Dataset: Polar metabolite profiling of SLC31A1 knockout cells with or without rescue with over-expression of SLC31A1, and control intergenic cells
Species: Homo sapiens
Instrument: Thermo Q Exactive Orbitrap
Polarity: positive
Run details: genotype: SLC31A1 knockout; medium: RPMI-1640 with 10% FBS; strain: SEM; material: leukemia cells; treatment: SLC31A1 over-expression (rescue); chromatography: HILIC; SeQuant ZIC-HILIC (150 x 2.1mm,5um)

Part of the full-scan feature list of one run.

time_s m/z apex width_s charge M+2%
8 112.087 2.5e7 15 1 -
8 98.071 1.6e7 15 1 -
8 137.082 9.0e6 15 - -
8 140.082 7.4e6 15 1 -
8 154.097 4.5e6 15 1 -
13 144.982 1.8e7 89 - -
13 146.980 8.0e6 89 1 -
20 103.087 6.6e6 7 - -
40 112.087 1.6e7 34 - -
40 98.071 9.2e6 10 - -
48 85.076 1.7e7 4 1 -
50 124.087 1.1e7 40 - -
50 103.087 9.5e6 4 1 -
50 119.081 4.4e6 7 - -
54 85.076 1.2e7 6 - -
60 85.076 9.6e6 5 - -
67 112.087 1.2e7 10 - -
73 85.076 1.0e7 13 - -
75 112.087 1.7e7 11 - -
77 73.076 1.7e7 35 - -
78 98.071 1.6e7 10 - -
94 664.432 5.5e6 14 - -
94 902.395 4.5e6 8 1 -
94 503.322 4.4e6 10 2 -
96 441.330 2.1e7 11 2 -
96 768.478 2.1e7 13 1 14
96 463.343 1.7e7 11 2 -
96 496.421 1.6e7 21 1 -
96 540.447 1.6e7 16 1 -
96 584.473 1.4e7 14 1 -
96 812.505 1.4e7 13 1 -
96 419.316 1.3e7 13 2 -
96 391.284 1.1e7 13 1 -
96 628.500 1.1e7 11 1 -
96 485.356 1.0e7 11 2 -
96 452.394 1.0e7 25 1 -
96 776.575 8.7e6 11 1 -
96 672.526 7.8e6 11 1 -
96 829.533 7.5e6 11 1 -
96 856.530 7.0e6 10 1 -
96 507.369 6.6e6 10 2 -
96 708.459 5.7e6 11 1 -
96 473.345 5.6e6 25 - -
96 620.405 5.4e6 17 - -
96 429.319 5.4e6 25 - -
96 752.485 5.3e6 11 - -
96 627.535 4.8e6 19 - -
96 517.371 4.8e6 22 - -
96 716.554 4.8e6 17 - -
96 529.382 4.7e6 8 2 -
96 455.345 4.1e6 10 - -
96 481.308 4.0e6 13 - -
98 600.468 5.2e7 17 1 8
98 644.494 3.9e7 14 1 9
98 680.425 3.2e7 16 1 9
98 724.452 2.7e7 14 1 11
98 808.585 2.7e7 21 1 -
98 688.521 2.3e7 14 1 -
98 782.569 1.5e7 22 1 -
98 834.601 1.5e7 21 1 -
98 812.615 1.2e7 27 1 -
98 832.586 1.2e7 21 1 -
98 755.467 9.9e6 14 1 -
98 532.352 8.2e6 24 - -
98 836.615 7.6e6 24 1 -
98 817.498 6.2e6 21 - -
98 576.378 6.1e6 19 - -
98 408.368 6.0e6 27 - -
98 785.506 5.9e6 13 - -
98 799.694 5.8e6 16 - -
98 790.562 5.5e6 27 3 -
98 773.473 5.3e6 27 1 -
98 818.754 5.3e6 14 - -
98 702.436 5.2e6 17 - -
98 763.597 4.6e6 32 - -
98 852.024 4.5e6 24 2 -
98 796.621 4.4e6 24 - -
98 883.535 4.4e6 21 2 -
99 732.553 6.9e7 24 1 -
99 556.442 6.7e7 21 1 7
99 758.570 4.0e7 24 1 -
99 636.399 3.0e7 19 1 11
99 592.373 2.9e7 21 1 -
99 810.600 2.6e7 25 1 -
99 784.585 2.1e7 24 1 -
99 806.570 1.5e7 21 1 -
99 693.831 1.2e7 13 - -
99 711.642 1.1e7 17 - -
99 639.061 1.0e7 19 3 -
99 720.247 9.7e6 21 - -
99 737.857 8.9e6 16 - -
99 755.668 8.9e6 16 - -
99 738.058 8.8e6 19 - -
99 702.837 8.4e6 19 - -
99 702.636 8.3e6 19 - -
99 764.473 8.2e6 17 - -
99 488.325 7.9e6 22 - -
99 676.421 7.8e6 21 - -
99 694.232 7.7e6 11 - -
99 747.064 7.4e6 17 - -
99 184.073 7.4e6 28 - -
99 685.227 7.1e6 16 - -
99 667.415 7.0e6 21 - -
99 668.411 6.9e6 17 3 -
99 738.258 6.8e6 16 - -
99 737.656 6.0e6 13 - -
99 818.501 5.4e6 21 2 -
99 764.674 5.3e6 14 - -
99 790.687 5.2e6 17 - -
99 755.267 5.2e6 13 - -
99 796.992 5.1e6 16 - -
99 782.084 5.0e6 19 - -
99 539.088 4.9e6 19 - -
99 781.883 4.9e6 16 - -
99 861.522 4.9e6 24 1 -
99 873.787 4.7e6 11 - -
99 560.849 4.7e6 14 - -
99 841.017 4.6e6 19 2 -
99 706.106 4.4e6 14 - -
99 851.774 4.4e6 16 - -
99 667.816 4.2e6 17 - -
99 712.043 4.2e6 17 - -
99 655.414 4.2e6 17 3 -
99 774.728 4.1e6 17 - -
99 863.031 4.1e6 14 2 -
99 756.070 4.1e6 16 - -
99 730.952 4.0e6 17 - -
99 794.606 4.0e6 24 1 -
99 684.203 4.0e6 14 - -
99 752.965 4.0e6 19 2 -
99 729.654 4.0e6 21 - -
101 786.601 9.3e7 27 - -
101 468.389 8.1e7 22 1 5
101 512.416 7.9e7 22 1 5
101 424.363 6.0e7 22 - -
101 504.320 5.3e7 21 1 -
101 548.347 2.9e7 22 1 10
101 461.297 1.4e7 21 - -
101 720.447 1.3e7 16 - -
101 729.252 1.1e7 16 - -
101 694.031 1.0e7 17 - -
101 653.736 9.2e6 17 3 -
101 711.441 9.2e6 17 1 23
101 595.034 9.0e6 19 3 -
101 552.352 9.0e6 17 - -
101 581.703 8.9e6 19 3 -
101 596.378 8.9e6 14 3 -
101 611.053 8.9e6 17 3 -
101 790.623 8.8e6 30 - -
101 746.661 8.6e6 17 - -
101 703.037 8.5e6 16 - -
101 685.026 8.4e6 21 - -
101 729.052 8.3e6 19 - -
101 567.027 8.1e6 19 3 -
101 720.648 7.9e6 14 - -
101 772.585 7.9e6 27 2 -
101 676.220 7.6e6 19 - -
101 658.609 7.5e6 13 - -
101 625.728 7.4e6 21 3 -
101 566.018 7.3e6 17 - -
101 729.450 7.3e6 21 - -
101 744.554 7.1e6 33 1 -
101 764.273 7.1e6 14 - -
101 685.426 7.0e6 9 - -
101 551.008 6.9e6 17 3 -
101 773.279 6.9e6 16 - -
101 746.463 6.7e6 14 - -
101 711.241 6.6e6 17 - -
101 711.842 6.5e6 19 - -
101 730.539 6.2e6 24 1 -
101 407.336 6.1e6 21 - -
101 728.851 5.9e6 17 1 -
101 658.810 5.9e6 19 - -
101 84.509 5.7e6 27 - -
101 667.616 5.5e6 19 - -
101 676.019 5.3e6 14 - -
101 775.484 5.0e6 25 - -
101 766.536 4.9e6 22 1 -
101 683.087 4.9e6 17 3 -
101 862.780 4.8e6 14 2 -
101 782.285 4.8e6 14 - -
101 780.554 4.6e6 17 1 -
101 667.214 4.6e6 19 - -
101 684.825 4.5e6 19 - -
101 874.037 4.4e6 16 - -
101 640.999 4.4e6 17 - -
101 752.715 4.3e6 17 - -
101 799.495 4.2e6 21 - -
101 676.621 4.2e6 19 - -
101 773.680 4.0e6 14 - -
101 364.342 4.0e6 22 - -
102 380.337 4.3e7 19 1 -
102 336.311 3.9e7 17 1 -
102 416.267 3.4e7 17 1 -
102 609.710 8.1e6 21 3 -
102 755.869 6.8e6 16 - -
102 537.676 6.6e6 19 3 -
102 632.394 4.9e6 16 - -
102 517.074 4.8e6 14 - -
102 550.094 4.0e6 16 - -
104 624.385 9.9e6 19 3 -
104 746.863 8.2e6 16 - -
104 720.046 5.5e6 19 1 -
104 536.333 5.4e6 17 3 -
104 654.741 5.3e6 13 3 -
104 693.630 5.0e6 19 - -
106 760.585 1.6e8 28 1 -
106 460.294 6.4e7 21 - -
106 787.604 4.8e7 27 - -
106 319.284 2.2e7 17 1 -
106 734.568 1.7e7 30 1 -
106 363.310 1.6e7 19 1 -
106 706.538 1.6e7 24 1 -
106 425.366 1.5e7 22 - -
106 746.569 1.4e7 32 1 14
106 580.359 9.9e6 22 3 -
106 565.683 8.0e6 21 - -
106 768.553 6.7e6 33 - -
106 523.001 6.4e6 24 3 -
106 521.657 5.6e6 21 3 -
106 508.325 5.0e6 21 3 -
106 599.380 5.0e6 24 - -
106 829.761 4.5e6 19 - -
106 798.000 4.4e6 25 - -
106 796.741 4.0e6 16 - -
107 746.606 9.8e6 28 1 -
107 718.574 7.4e6 25 1 -
107 552.686 7.1e6 19 - -
107 774.600 7.1e6 30 1 -
107 814.631 6.7e6 28 - -
107 577.365 4.2e6 21 - -
107 731.459 4.2e6 27 2 -
109 493.650 4.1e6 21 3 -
110 788.616 6.7e7 30 1 -
110 393.286 3.9e7 19 1 -
110 703.575 3.7e7 27 1 -
110 762.592 2.1e7 27 - -
110 376.259 1.5e7 19 1 -
110 797.497 4.9e6 25 - -
110 373.306 4.2e6 13 - -
110 752.558 4.1e6 33 1 -
112 149.060 3.8e7 14 1 -
112 366.285 2.9e7 13 1 -
112 672.409 9.0e6 24 - -
112 163.075 8.2e6 19 - -
112 716.435 6.9e6 21 2 -
112 738.451 6.8e6 30 2 -
112 828.517 6.3e6 17 - -
112 511.327 5.4e6 17 2 -
112 872.542 4.8e6 16 - -
112 621.392 4.6e6 24 2 -
112 555.354 4.3e6 22 2 -
113 345.275 9.8e7 11 1 2
113 315.122 1.3e7 14 1 -
113 427.389 9.7e6 19 1 -
113 694.422 9.5e6 19 1 -
113 784.490 8.9e6 14 - -
113 332.149 8.8e6 14 - -
113 467.301 6.9e6 19 2 -
113 359.254 6.6e6 13 - -
113 460.275 5.9e6 11 - -
113 320.243 5.6e6 13 - -
113 504.302 5.5e6 13 - -
113 824.485 4.3e6 16 - -
113 548.327 4.1e6 13 - -
115 399.358 2.5e7 16 1 -
115 401.262 8.2e6 14 2 -
115 524.371 8.1e6 17 1 -
115 489.314 6.9e6 17 2 -
115 416.249 6.7e6 11 - -
115 431.311 6.6e6 13 - -
115 780.459 6.6e6 16 1 -
115 496.339 6.3e6 17 - -
115 650.898 5.8e6 28 2 -
115 533.339 5.2e6 22 2 -
115 399.247 4.2e6 17 2 -
115 522.356 4.0e6 14 - -
117 317.243 1.0e8 9 1 -
117 124.087 1.7e7 9 - -
117 85.076 1.2e7 9 - -
117 606.370 1.1e7 24 2 -
117 423.275 8.9e6 17 - -
117 445.288 7.9e6 17 2 -
117 379.248 7.9e6 13 2 -
117 372.222 7.4e6 11 - -
117 672.911 6.4e6 24 2 -
117 357.236 4.4e6 14 - -
118 608.385 4.3e7 13 1 6
118 652.411 3.4e7 13 1 6
118 696.438 2.0e7 14 1 12
118 692.407 1.9e7 13 1 -
118 740.464 1.5e7 16 1 -
118 736.433 1.2e7 14 1 -
118 628.383 1.2e7 19 2 -
118 584.356 1.0e7 19 2 -
118 562.343 8.9e6 21 2 -
118 328.196 8.9e6 8 - -
118 540.330 7.3e6 19 2 -
118 694.924 5.7e6 27 2 -
118 518.318 5.0e6 21 2 -
118 760.464 4.8e6 22 - -
120 371.327 9.2e7 14 1 3
120 403.280 7.1e7 11 1 3
120 564.359 4.9e7 13 1 -
120 604.354 2.2e7 13 1 -
120 648.380 2.1e7 13 1 -
120 226.216 1.7e7 13 1 -
120 650.396 1.2e7 24 - -
120 268.263 8.6e6 13 1 -
120 264.078 4.9e6 9 - -
120 421.259 4.2e6 14 - -
120 251.185 4.1e6 8 - -
121 476.306 6.3e7 11 1 3
121 520.333 5.5e7 13 1 3
121 560.328 2.1e7 11 1 -
121 335.106 1.3e7 9 1 -
121 160.043 1.1e7 9 - -
121 343.278 7.9e6 13 - -
121 284.170 5.9e6 8 - -
121 176.070 5.0e6 8 - -
123 274.201 2.4e8 9 1 1
123 289.212 2.4e8 9 1 1
123 170.117 1.0e8 11 1 -
123 432.280 6.5e7 11 1 5
123 242.175 4.6e7 9 1 -
123 365.277 1.6e7 11 - -
123 516.301 1.6e7 11 1 -
123 343.274 1.2e7 11 - -
123 713.615 7.4e6 9 1 -
123 301.248 4.7e6 14 - -
123 343.323 4.6e6 9 - -
124 343.295 1.7e9 13 1 2
124 240.232 2.1e8 13 1 1
124 685.584 8.5e7 9 1 10
124 472.275 1.0e7 11 1 -
124 198.185 5.8e6 17 - -
126 388.254 7.9e7 9 1 -
126 657.552 7.7e7 8 1 10
126 228.159 4.4e7 9 1 -
126 375.249 1.3e7 9 - -
126 226.180 6.3e6 9 - -
126 270.242 5.1e6 8 - -
126 244.190 4.2e6 8 - -
128 315.264 1.1e9 9 1 2
128 212.201 1.8e8 9 1 -
128 344.228 8.8e7 8 1 -
128 357.275 2.0e7 9 1 -
128 327.201 1.3e7 8 1 -
128 337.246 8.3e6 9 - -
128 273.217 7.7e6 8 1 -
128 428.249 7.7e6 9 - -
128 317.207 6.8e6 53 - -
128 461.285 5.8e6 6 - -
128 371.228 5.1e6 9 - -
129 601.490 9.8e7 6 1 8
129 629.521 9.6e7 6 1 9
129 300.201 6.3e7 8 1 3
129 283.175 4.2e7 6 1 -
129 347.217 2.8e7 6 1 -
129 170.154 1.3e7 16 1 -
129 359.290 1.0e7 11 1 -
129 490.286 9.1e6 5 - -
129 446.259 8.1e6 8 - -
129 402.234 7.3e6 8 - -
129 315.245 6.3e6 8 - -
129 534.312 5.8e6 6 - -
131 287.233 2.1e9 10 1 1
131 184.169 5.0e8 10 1 1
131 573.459 1.2e8 6 1 6
131 239.149 5.7e7 10 1 -
131 261.181 1.9e7 10 - -
131 309.215 1.7e7 11 - -
131 245.186 1.4e7 8 - -
131 256.175 1.4e7 13 1 -
131 307.212 5.9e6 10 2 -
131 245.222 4.7e6 6 - -
131 358.207 4.7e6 11 - -
131 329.243 4.6e6 13 - -
132 287.211 4.6e6 11 - -
134 192.159 1.6e7 14 1 -
134 287.246 6.0e6 13 1 -
134 287.268 4.9e6 17 - -
136 355.259 6.2e6 19 1 -
136 285.290 5.3e6 17 1 -
137 306.222 2.6e7 21 2 -
140 195.123 5.6e7 19 1 1
147 231.207 2.9e7 24 1 -
147 114.091 1.1e7 14 1 -
148 85.040 5.4e6 18 - -
153 229.227 2.3e7 21 1 -
153 172.133 8.4e6 24 1 -
153 125.071 6.6e6 16 - -
155 243.106 7.0e6 22 1 -
155 189.098 5.4e6 22 - -
156 114.066 4.2e6 26 - -
158 85.076 2.2e7 6 - -
158 124.087 1.0e7 6 - -
158 103.087 7.5e6 6 - -
160 157.072 1.0e7 18 1 -
161 151.096 4.1e7 18 1 -
